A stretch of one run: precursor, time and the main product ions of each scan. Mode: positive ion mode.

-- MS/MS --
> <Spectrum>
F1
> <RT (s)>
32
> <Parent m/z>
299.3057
peak 103.0748 I=100; peak 97.0653 I=86; peak 117.0898 I=74; peak 121.1026 I=63; peak 107.0837 I=43; peak 135.1179 I=41;
peak 168.8685 I=20; peak 215.0921 I=20; peak 128.8952 I=20; peak 97.1004 I=19; peak 290.9339 I=19; peak 213.0780 I=19;
peak 109.1010 I=18; peak 118.0940 I=18; peak 131.1046 I=17; peak 158.9064 I=17; peak 182.9529 I=17; peak 93.9749 I=17;
peak 137.9670 I=17; peak 220.8066 I=17; peak 164.1498 I=16; peak 123.1147 I=16; peak 98.1009 I=15; peak 111.0780 I=15;
peak 155.9740 I=15; peak 105.0314 I=15; peak 145.1231 I=15; peak 198.8529 I=15

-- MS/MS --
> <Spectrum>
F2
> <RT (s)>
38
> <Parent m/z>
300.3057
peak 103.0742 I=100; peak 109.1009 I=55; peak 117.0904 I=43; peak 149.1316 I=43; peak 107.0848 I=36; peak 97.0667 I=35;
peak 111.1154 I=33; peak 93.0701 I=31; peak 172.8641 I=27; peak 142.0878 I=25; peak 124.9107 I=24; peak 155.9891 I=24;
peak 204.8863 I=24; peak 121.1021 I=24; peak 131.1072 I=24; peak 212.9193 I=24; peak 174.8960 I=23; peak 118.0940 I=21;
peak 151.1136 I=21; peak 260.8361 I=21; peak 95.0843 I=20; peak 137.0486 I=20; peak 163.1470 I=20; peak 113.0581 I=20;
peak 124.1180 I=19; peak 145.1220 I=19; peak 178.9348 I=19; peak 182.9081 I=19

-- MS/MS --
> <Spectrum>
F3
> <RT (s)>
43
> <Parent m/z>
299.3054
peak 103.0749 I=100; peak 117.0905 I=66; peak 121.1014 I=55; peak 131.1051 I=30; peak 180.9108 I=25; peak 107.0865 I=24;
peak 125.0963 I=24; peak 149.1352 I=24; peak 185.9280 I=23; peak 220.8838 I=20; peak 108.0879 I=18; peak 192.9279 I=18;
peak 167.1409 I=16; peak 112.8992 I=16; peak 226.9137 I=16; peak 264.7963 I=16; peak 117.9814 I=15; peak 132.1085 I=15;
peak 140.9626 I=15; peak 184.0168 I=14; peak 262.9345 I=14; peak 101.0584 I=13; peak 104.0794 I=13; peak 105.0675 I=13;
peak 139.1110 I=13; peak 197.8985 I=13; peak 201.1883 I=12; peak 178.8917 I=12

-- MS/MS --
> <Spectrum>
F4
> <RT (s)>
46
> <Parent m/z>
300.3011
peak 103.0757 I=100; peak 117.0912 I=54; peak 107.0845 I=36; peak 95.0830 I=30; peak 104.0777 I=21; peak 135.1154 I=20;
peak 91.0539 I=15; peak 130.9800 I=14; peak 226.8986 I=14; peak 97.1040 I=14; peak 121.1039 I=14; peak 154.9141 I=14;
peak 105.0723 I=14; peak 148.9842 I=14; peak 219.8918 I=12; peak 122.1027 I=12; peak 250.9263 I=12; peak 129.1304 I=11;
peak 150.1346 I=11; peak 92.0562 I=11; peak 108.0904 I=11; peak 123.1192 I=11; peak 97.0633 I=10; peak 165.8981 I=10;
peak 188.8722 I=10; peak 119.0970 I=10; peak 98.0706 I=10; peak 125.0932 I=10

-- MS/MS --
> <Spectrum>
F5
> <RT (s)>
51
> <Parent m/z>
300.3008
peak 103.0753 I=100; peak 117.0899 I=62; peak 95.0864 I=40; peak 107.0862 I=39; peak 93.0692 I=37; peak 190.8731 I=23;
peak 149.1308 I=23; peak 97.1017 I=21; peak 109.1008 I=20; peak 231.0219 I=20; peak 121.1018 I=19; peak 131.1063 I=19;
peak 140.1127 I=18; peak 111.0808 I=17; peak 136.1199 I=15; peak 243.0828 I=14; peak 139.1182 I=14; peak 242.9428 I=14;
peak 130.9317 I=13; peak 225.8855 I=13; peak 160.1411 I=12; peak 280.9355 I=12; peak 97.9808 I=12; peak 104.0776 I=11;
peak 243.8873 I=11; peak 112.9894 I=11; peak 140.9118 I=11; peak 151.0406 I=11

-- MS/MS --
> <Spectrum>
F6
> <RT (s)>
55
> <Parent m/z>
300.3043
peak 103.0753 I=100; peak 117.0912 I=99; peak 135.1151 I=51; peak 111.0807 I=41; peak 95.0881 I=36; peak 105.0309 I=32;
peak 132.1225 I=28; peak 234.9006 I=27; peak 97.1044 I=27; peak 104.0800 I=27; peak 180.8866 I=27; peak 237.9269 I=27;
peak 125.1057 I=24; peak 109.1023 I=24; peak 108.0867 I=23; peak 216.9939 I=22; peak 137.1315 I=22; peak 105.0705 I=21;
peak 113.0974 I=21; peak 131.1057 I=21; peak 221.8723 I=21; peak 121.1083 I=20; peak 190.8731 I=19; peak 177.1617 I=18;
peak 181.1635 I=18; peak 206.8264 I=18; peak 159.9341 I=17; peak 263.9043 I=17

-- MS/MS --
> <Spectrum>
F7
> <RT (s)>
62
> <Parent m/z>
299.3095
peak 103.0746 I=100; peak 121.1007 I=53; peak 117.0905 I=35; peak 107.0863 I=28; peak 93.0703 I=28; peak 109.1021 I=22;
peak 131.1053 I=19; peak 160.1415 I=18; peak 200.9154 I=18; peak 163.1583 I=17; peak 135.1172 I=16; peak 221.8799 I=16;
peak 166.9455 I=15; peak 132.1108 I=14; peak 160.9899 I=13; peak 97.0651 I=13; peak 248.9380 I=12; peak 97.9955 I=12;
peak 95.0828 I=11; peak 111.0800 I=11; peak 220.8858 I=11; peak 204.0237 I=10; peak 214.9167 I=9; peak 218.8682 I=9;
peak 112.8984 I=9; peak 179.8782 I=8; peak 265.2568 I=8; peak 147.1160 I=7

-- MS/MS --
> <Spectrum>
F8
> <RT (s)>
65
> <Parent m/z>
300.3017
peak 103.0751 I=100; peak 117.0915 I=48; peak 109.0986 I=30; peak 95.0851 I=27; peak 119.0866 I=27; peak 121.0979 I=21;
peak 113.0991 I=21; peak 102.0988 I=19; peak 225.8712 I=17; peak 152.9971 I=16; peak 262.8957 I=16; peak 125.0964 I=15;
peak 204.9460 I=15; peak 115.9515 I=15; peak 273.0807 I=14; peak 137.1232 I=13; peak 202.9147 I=13; peak 140.0683 I=12;
peak 151.9220 I=12; peak 111.1159 I=12; peak 168.9571 I=12; peak 208.8805 I=12; peak 169.9314 I=11; peak 267.7872 I=11;
peak 135.1173 I=10; peak 114.0191 I=10; peak 202.8728 I=10; peak 236.8883 I=9

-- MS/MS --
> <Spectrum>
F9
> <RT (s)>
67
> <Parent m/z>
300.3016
peak 103.0743 I=100; peak 95.0872 I=68; peak 117.0906 I=63; peak 107.0856 I=59; peak 97.0635 I=35; peak 97.1003 I=32;
peak 135.1155 I=29; peak 150.1342 I=21; peak 121.1030 I=21; peak 91.0581 I=19; peak 169.8677 I=19; peak 171.8611 I=19;
peak 94.0702 I=19; peak 140.1164 I=19; peak 267.9103 I=19; peak 125.0953 I=17; peak 104.0792 I=17; peak 198.9361 I=16;
peak 121.1227 I=15; peak 190.8750 I=15; peak 215.2068 I=15; peak 118.0915 I=13; peak 146.9430 I=13; peak 180.8660 I=13;
peak 251.9236 I=12; peak 145.1212 I=11; peak 102.8680 I=11; peak 156.9443 I=11

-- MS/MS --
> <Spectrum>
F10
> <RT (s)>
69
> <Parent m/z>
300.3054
peak 103.0754 I=100; peak 117.0911 I=51; peak 97.0999 I=39; peak 97.0657 I=27; peak 135.1167 I=26; peak 107.0844 I=25;
peak 91.0532 I=23; peak 131.1071 I=23; peak 111.0794 I=19; peak 189.0054 I=19; peak 95.0914 I=16; peak 133.0397 I=16;
peak 109.0981 I=16; peak 105.0684 I=14; peak 218.9325 I=14; peak 204.9088 I=14; peak 98.1036 I=13; peak 163.8829 I=13;
peak 121.1014 I=12; peak 196.8772 I=12; peak 214.9192 I=12; peak 229.2100 I=12; peak 226.8899 I=12; peak 101.0605 I=11;
peak 123.1189 I=11; peak 235.8858 I=11; peak 226.9545 I=10; peak 254.8656 I=10

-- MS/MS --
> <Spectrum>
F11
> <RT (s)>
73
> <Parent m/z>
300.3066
peak 103.0747 I=100; peak 117.0903 I=70; peak 97.0996 I=44; peak 121.1006 I=40; peak 109.1015 I=34; peak 93.0686 I=33;
peak 111.0789 I=30; peak 97.0657 I=29; peak 111.1157 I=28; peak 131.1064 I=25; peak 104.0796 I=20; peak 111.9599 I=20;
peak 89.0575 I=19; peak 105.9531 I=19; peak 143.8813 I=18; peak 136.0759 I=17; peak 204.9006 I=17; peak 210.0285 I=16;
peak 187.1664 I=15; peak 139.1110 I=14; peak 143.0008 I=14; peak 172.8701 I=14; peak 184.9101 I=14; peak 162.8829 I=13;
peak 226.2333 I=13; peak 115.0746 I=12; peak 128.0053 I=11; peak 234.8963 I=11

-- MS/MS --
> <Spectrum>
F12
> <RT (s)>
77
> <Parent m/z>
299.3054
peak 117.0907 I=100; peak 103.0752 I=71; peak 107.0854 I=65; peak 121.1029 I=38; peak 109.1029 I=37; peak 135.1189 I=37;
peak 97.0647 I=34; peak 131.1068 I=34; peak 178.9900 I=34; peak 91.0523 I=30; peak 138.9046 I=30; peak 191.9353 I=29;
peak 93.0717 I=29; peak 118.0924 I=28; peak 95.0863 I=27; peak 139.1095 I=26; peak 203.9390 I=26; peak 110.9752 I=25;
peak 124.8911 I=25; peak 266.9104 I=25; peak 159.1373 I=24; peak 111.1164 I=23; peak 220.8646 I=23; peak 235.9063 I=23;
peak 97.0993 I=22; peak 133.1023 I=22; peak 214.9115 I=22; peak 173.8682 I=21

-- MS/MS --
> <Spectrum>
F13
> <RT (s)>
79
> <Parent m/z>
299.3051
peak 103.0750 I=100; peak 111.0792 I=46; peak 117.0888 I=44; peak 139.1102 I=28; peak 122.1034 I=24; peak 226.8979 I=24;
peak 167.1423 I=23; peak 254.9568 I=21; peak 187.1676 I=19; peak 272.9293 I=18; peak 97.1033 I=16; peak 121.8843 I=16;
peak 178.9217 I=16; peak 214.8969 I=16; peak 195.8750 I=14; peak 206.8875 I=14; peak 245.8920 I=14; peak 292.9297 I=14;
peak 97.0649 I=13; peak 143.8851 I=13; peak 163.1501 I=13; peak 109.1012 I=13; peak 162.8773 I=13; peak 167.9228 I=13;
peak 162.9813 I=12; peak 262.9289 I=12; peak 154.9707 I=12; peak 180.8623 I=12

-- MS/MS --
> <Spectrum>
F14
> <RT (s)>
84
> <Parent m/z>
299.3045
peak 103.0751 I=100; peak 117.0912 I=48; peak 93.0697 I=43; peak 109.0994 I=42; peak 107.0862 I=40; peak 121.0997 I=37;
peak 95.0847 I=35; peak 111.0785 I=34; peak 131.1032 I=32; peak 135.1173 I=24; peak 145.1212 I=23; peak 105.0728 I=17;
peak 111.1087 I=16; peak 143.1421 I=16; peak 137.0630 I=16; peak 109.0628 I=16; peak 91.0539 I=15; peak 229.9354 I=15;
peak 136.1219 I=14; peak 139.1465 I=13; peak 146.1241 I=13; peak 194.9488 I=13; peak 191.8804 I=13; peak 139.1107 I=12;
peak 139.0730 I=12; peak 201.1825 I=12; peak 96.0879 I=11; peak 122.1004 I=11

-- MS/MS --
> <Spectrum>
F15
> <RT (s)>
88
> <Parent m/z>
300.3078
peak 107.0847 I=100; peak 117.0909 I=90; peak 103.0745 I=75; peak 149.1321 I=43; peak 109.1020 I=37; peak 111.1153 I=36;
peak 262.9131 I=28; peak 104.0809 I=27; peak 209.1863 I=24; peak 97.0664 I=21; peak 111.0802 I=21; peak 99.0900 I=20;
peak 159.1392 I=20; peak 214.9229 I=20; peak 137.1314 I=19; peak 215.9161 I=19; peak 113.0977 I=17; peak 118.1131 I=17;
peak 135.1142 I=17; peak 281.8352 I=17; peak 198.8814 I=17; peak 262.9525 I=17; peak 131.1089 I=15; peak 134.9124 I=15;
peak 180.8432 I=15; peak 97.1013 I=15; peak 274.8225 I=15; peak 179.8814 I=13

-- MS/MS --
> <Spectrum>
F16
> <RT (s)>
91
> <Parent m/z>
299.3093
peak 103.0749 I=100; peak 117.0909 I=78; peak 97.0641 I=42; peak 111.1165 I=36; peak 160.8873 I=19; peak 186.9207 I=17;
peak 123.1137 I=17; peak 131.1105 I=17; peak 118.0937 I=16; peak 121.1034 I=15; peak 135.1151 I=15; peak 107.0851 I=15;
peak 115.0759 I=15; peak 160.1414 I=14; peak 105.0752 I=14; peak 251.8806 I=14; peak 285.1128 I=14; peak 166.8701 I=13;
peak 202.8720 I=13; peak 94.0783 I=13; peak 153.9178 I=12; peak 125.0962 I=12; peak 175.1110 I=11; peak 124.0757 I=11;
peak 145.1232 I=10; peak 140.0695 I=10; peak 171.8756 I=10; peak 266.9919 I=10

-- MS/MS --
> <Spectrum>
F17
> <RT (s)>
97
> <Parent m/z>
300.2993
peak 103.0746 I=100; peak 121.0996 I=37; peak 93.0692 I=30; peak 135.1163 I=29; peak 95.0834 I=29; peak 300.2964 I=26;
peak 131.1084 I=25; peak 97.1010 I=22; peak 117.0915 I=21; peak 190.8740 I=21; peak 256.8693 I=21; peak 109.1019 I=20;
peak 150.9368 I=19; peak 124.0078 I=17; peak 181.8684 I=15; peak 195.0651 I=14; peak 163.0762 I=13; peak 116.9912 I=13;
peak 172.8696 I=13; peak 97.0645 I=13; peak 139.1112 I=12; peak 173.1633 I=12; peak 162.8794 I=12; peak 203.8764 I=12;
peak 91.0532 I=11; peak 201.1847 I=11; peak 131.0843 I=10; peak 245.9149 I=10

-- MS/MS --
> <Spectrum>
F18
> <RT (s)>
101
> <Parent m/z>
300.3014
peak 117.0906 I=100; peak 121.1011 I=90; peak 103.0749 I=85; peak 97.0643 I=60; peak 109.0988 I=57; peak 93.0686 I=36;
peak 108.0875 I=32; peak 157.8980 I=32; peak 107.0843 I=29; peak 135.1184 I=28; peak 233.9265 I=26; peak 187.1732 I=24;
peak 118.0918 I=23; peak 145.1211 I=23; peak 154.0851 I=23; peak 159.1372 I=22; peak 178.8693 I=21; peak 145.8995 I=21;
peak 137.0465 I=19; peak 230.8631 I=19; peak 182.1595 I=19; peak 97.1023 I=18; peak 123.1147 I=18; peak 133.0642 I=18;
peak 122.1030 I=17; peak 140.0690 I=17; peak 111.0829 I=16; peak 112.1214 I=16

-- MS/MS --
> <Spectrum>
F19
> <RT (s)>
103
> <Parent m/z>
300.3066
peak 103.0745 I=100; peak 117.0898 I=71; peak 125.0962 I=39; peak 97.1008 I=38; peak 145.1226 I=38; peak 107.0841 I=31;
peak 97.0659 I=28; peak 131.1071 I=26; peak 140.0695 I=23; peak 252.9890 I=22; peak 169.9332 I=20; peak 176.8920 I=20;
peak 142.0169 I=19; peak 153.9911 I=19; peak 109.1050 I=19; peak 95.0855 I=18; peak 144.0133 I=17; peak 93.0673 I=17;
peak 201.8852 I=17; peak 104.0802 I=16; peak 123.1216 I=16; peak 173.1547 I=16; peak 191.1853 I=15; peak 111.0816 I=15;
peak 267.0163 I=14; peak 113.9375 I=12; peak 246.9511 I=12; peak 139.1089 I=11

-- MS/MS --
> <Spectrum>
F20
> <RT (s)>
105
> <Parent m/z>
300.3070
peak 109.1023 I=100; peak 121.0997 I=82; peak 117.0903 I=68; peak 97.1004 I=65; peak 103.0737 I=64; peak 221.9025 I=50;
peak 107.0854 I=50; peak 125.0926 I=44; peak 177.1663 I=41; peak 93.0675 I=37; peak 91.0526 I=36; peak 135.1168 I=36;
peak 238.9298 I=36; peak 144.8655 I=34; peak 224.9558 I=34; peak 95.0842 I=33; peak 244.9218 I=33; peak 256.7538 I=33;
peak 111.1155 I=32; peak 131.1056 I=32; peak 111.0793 I=30; peak 165.0123 I=29; peak 229.2115 I=29; peak 175.9059 I=28;
peak 169.9310 I=27; peak 222.9564 I=27; peak 224.0807 I=26; peak 222.8810 I=25

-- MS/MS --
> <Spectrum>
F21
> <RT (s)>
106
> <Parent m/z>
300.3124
peak 103.0749 I=100; peak 135.1165 I=95; peak 163.1468 I=43; peak 93.0847 I=38; peak 109.0995 I=38; peak 198.9011 I=36;
peak 93.0688 I=35; peak 95.0838 I=35; peak 149.1363 I=35; peak 150.0070 I=30; peak 113.9068 I=29; peak 206.8702 I=29;
peak 144.8644 I=27; peak 174.9036 I=26; peak 183.0493 I=26; peak 191.9502 I=26; peak 97.1003 I=25; peak 121.1002 I=25;
peak 201.9169 I=25; peak 197.9336 I=25; peak 125.0919 I=24; peak 136.1177 I=24; peak 243.0325 I=24; peak 249.8986 I=24;
peak 172.8642 I=22; peak 108.0902 I=21; peak 109.0654 I=21; peak 166.8997 I=21

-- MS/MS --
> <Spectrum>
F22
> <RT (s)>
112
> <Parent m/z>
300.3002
peak 103.0750 I=100; peak 117.0912 I=54; peak 139.1104 I=48; peak 135.1171 I=47; peak 157.8987 I=40; peak 172.8770 I=39;
peak 254.9034 I=34; peak 205.0824 I=33; peak 136.1248 I=31; peak 133.1033 I=30; peak 104.0738 I=29; peak 244.9185 I=28;
peak 173.1642 I=27; peak 282.1888 I=26; peak 126.1263 I=25; peak 158.0076 I=25; peak 190.8470 I=25; peak 84.9576 I=25;
peak 170.8660 I=25; peak 209.0315 I=25; peak 121.0997 I=24; peak 154.8843 I=24; peak 111.0775 I=23; peak 190.8689 I=23;
peak 93.0703 I=22; peak 196.9323 I=22; peak 252.9669 I=22; peak 225.0440 I=22

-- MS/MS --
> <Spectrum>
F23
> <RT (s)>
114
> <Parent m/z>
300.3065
peak 103.0753 I=100; peak 117.0922 I=55; peak 111.1174 I=31; peak 135.1153 I=26; peak 146.9722 I=26; peak 131.1075 I=25;
peak 111.0775 I=23; peak 104.0760 I=20; peak 93.0701 I=19; peak 147.0031 I=18; peak 244.9201 I=16; peak 121.0998 I=15;
peak 97.0976 I=14; peak 105.0814 I=14; peak 247.2701 I=14; peak 151.0536 I=13; peak 171.1053 I=13; peak 95.0855 I=13;
peak 128.0680 I=13; peak 198.8799 I=13; peak 107.0867 I=12; peak 145.1198 I=12; peak 235.1168 I=12; peak 236.9440 I=11;
peak 185.9925 I=10; peak 116.9676 I=10; peak 202.8663 I=10; peak 237.8757 I=10

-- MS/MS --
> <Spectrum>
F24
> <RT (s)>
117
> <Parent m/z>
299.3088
peak 117.0906 I=100; peak 103.0743 I=59; peak 135.1178 I=50; peak 149.1339 I=30; peak 194.9529 I=28; peak 107.0836 I=25;
peak 182.9077 I=25; peak 95.0859 I=21; peak 121.1002 I=19; peak 244.9186 I=18; peak 281.9161 I=18; peak 131.1066 I=18;
peak 253.0576 I=17; peak 97.1007 I=15; peak 156.8771 I=15; peak 140.0695 I=15; peak 97.0619 I=14; peak 136.1183 I=14;
peak 101.9492 I=13; peak 163.1581 I=13; peak 98.1052 I=13; peak 134.9776 I=13; peak 200.0226 I=13; peak 265.2553 I=12;
peak 206.9162 I=10; peak 215.2021 I=10; peak 228.8998 I=10; peak 242.9250 I=9

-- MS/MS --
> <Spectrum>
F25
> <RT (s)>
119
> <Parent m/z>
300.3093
peak 103.0757 I=100; peak 95.0853 I=46; peak 125.0967 I=45; peak 121.0994 I=37; peak 107.0854 I=31; peak 97.0995 I=30;
peak 117.0895 I=28; peak 93.0694 I=24; peak 160.9244 I=22; peak 210.9152 I=20; peak 151.9056 I=19; peak 204.8088 I=19;
peak 208.9496 I=18; peak 108.0886 I=17; peak 233.9056 I=17; peak 128.9632 I=17; peak 133.9149 I=17; peak 201.1835 I=17;
peak 105.0693 I=16; peak 137.9636 I=16; peak 176.1623 I=16; peak 115.9620 I=15; peak 139.1092 I=15; peak 91.0527 I=14;
peak 147.0805 I=14; peak 225.0497 I=13; peak 111.0820 I=12; peak 135.1146 I=12

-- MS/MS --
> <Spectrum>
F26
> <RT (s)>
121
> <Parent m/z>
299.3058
peak 117.0910 I=100; peak 121.1016 I=67; peak 103.0771 I=67; peak 95.0845 I=59; peak 107.0842 I=34; peak 97.1019 I=30;
peak 139.1131 I=25; peak 131.1083 I=24; peak 141.9566 I=22; peak 101.0690 I=20; peak 105.0823 I=20; peak 225.0962 I=19;
peak 154.9133 I=18; peak 109.1005 I=17; peak 177.9822 I=17; peak 118.0931 I=17; peak 237.8277 I=17; peak 180.9363 I=16;
peak 113.9070 I=16; peak 248.9218 I=15; peak 93.0692 I=14; peak 161.0130 I=14; peak 108.0939 I=14; peak 111.0812 I=13;
peak 123.1132 I=13; peak 197.8955 I=13; peak 221.9374 I=13; peak 109.9793 I=13

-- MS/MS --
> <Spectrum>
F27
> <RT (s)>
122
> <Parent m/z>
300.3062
peak 103.0756 I=100; peak 117.0916 I=69; peak 139.1103 I=49; peak 121.1028 I=47; peak 95.0850 I=46; peak 152.9521 I=44;
peak 193.9380 I=38; peak 107.0845 I=36; peak 89.0685 I=30; peak 105.0698 I=30; peak 224.9899 I=30; peak 189.9205 I=29;
peak 97.9660 I=27; peak 208.8868 I=27; peak 131.1155 I=26; peak 221.0824 I=26; peak 105.0332 I=25; peak 145.1198 I=25;
peak 149.0157 I=24; peak 97.1017 I=24; peak 281.1795 I=24; peak 111.1154 I=22; peak 200.9236 I=22; peak 218.9335 I=22;
peak 169.0151 I=21; peak 194.9427 I=21; peak 122.1035 I=21; peak 223.8180 I=21

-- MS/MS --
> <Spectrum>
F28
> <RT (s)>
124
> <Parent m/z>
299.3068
peak 103.0750 I=100; peak 117.0900 I=52; peak 131.1071 I=33; peak 121.0982 I=30; peak 97.0648 I=24; peak 107.0823 I=17;
peak 140.0895 I=15; peak 173.1488 I=15; peak 136.0506 I=14; peak 112.1214 I=14; peak 186.9215 I=14; peak 113.0153 I=13;
peak 258.8907 I=13; peak 101.0570 I=12; peak 213.8712 I=12; peak 164.8973 I=12; peak 150.1343 I=11; peak 214.9300 I=11;
peak 95.0843 I=11; peak 108.0891 I=10; peak 113.9851 I=10; peak 129.9841 I=10; peak 156.9691 I=10; peak 104.0784 I=10;
peak 136.8785 I=10; peak 187.0076 I=10; peak 285.1656 I=10; peak 143.8802 I=9

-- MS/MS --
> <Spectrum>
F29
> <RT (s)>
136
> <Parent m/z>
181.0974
peak 97.9682 I=100; peak 100.9317 I=32; peak 113.9623 I=20; peak 110.9757 I=16; peak 124.9214 I=15; peak 84.9369 I=15;
peak 121.0878 I=13; peak 121.9712 I=12; peak 118.9428 I=12; peak 111.9590 I=10; peak 116.9677 I=10; peak 96.9365 I=9;
peak 104.9393 I=2

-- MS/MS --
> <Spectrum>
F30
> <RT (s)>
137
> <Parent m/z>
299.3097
peak 103.0749 I=100; peak 135.1163 I=54; peak 93.0696 I=48; peak 107.0847 I=45; peak 117.0912 I=42; peak 91.0529 I=25;
peak 139.1113 I=25; peak 165.8973 I=17; peak 97.0993 I=16; peak 97.0630 I=16; peak 121.0997 I=15; peak 256.2649 I=15;
peak 244.9597 I=14; peak 131.1066 I=13; peak 219.8952 I=13; peak 236.8799 I=13; peak 115.0746 I=12; peak 109.1007 I=12;
peak 212.9789 I=11; peak 125.0977 I=10; peak 230.9387 I=10; peak 286.9427 I=10; peak 145.1230 I=10; peak 168.8986 I=10;
peak 187.1695 I=10; peak 262.9331 I=10; peak 114.9240 I=9; peak 139.9954 I=9

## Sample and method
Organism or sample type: Tinospora crispa
Instrument: maXis
Preparation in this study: Stems macerated in dichloromethane for 72 h or boiled in water for 10 min then lyophilised; UHPLC-ESI-QTOF (maXis) MS/MS, positive mode.
Run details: method: maXis QTOF, LC-MS/MS; material: stem extract
Data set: Tinospora crispa stem
MassIVE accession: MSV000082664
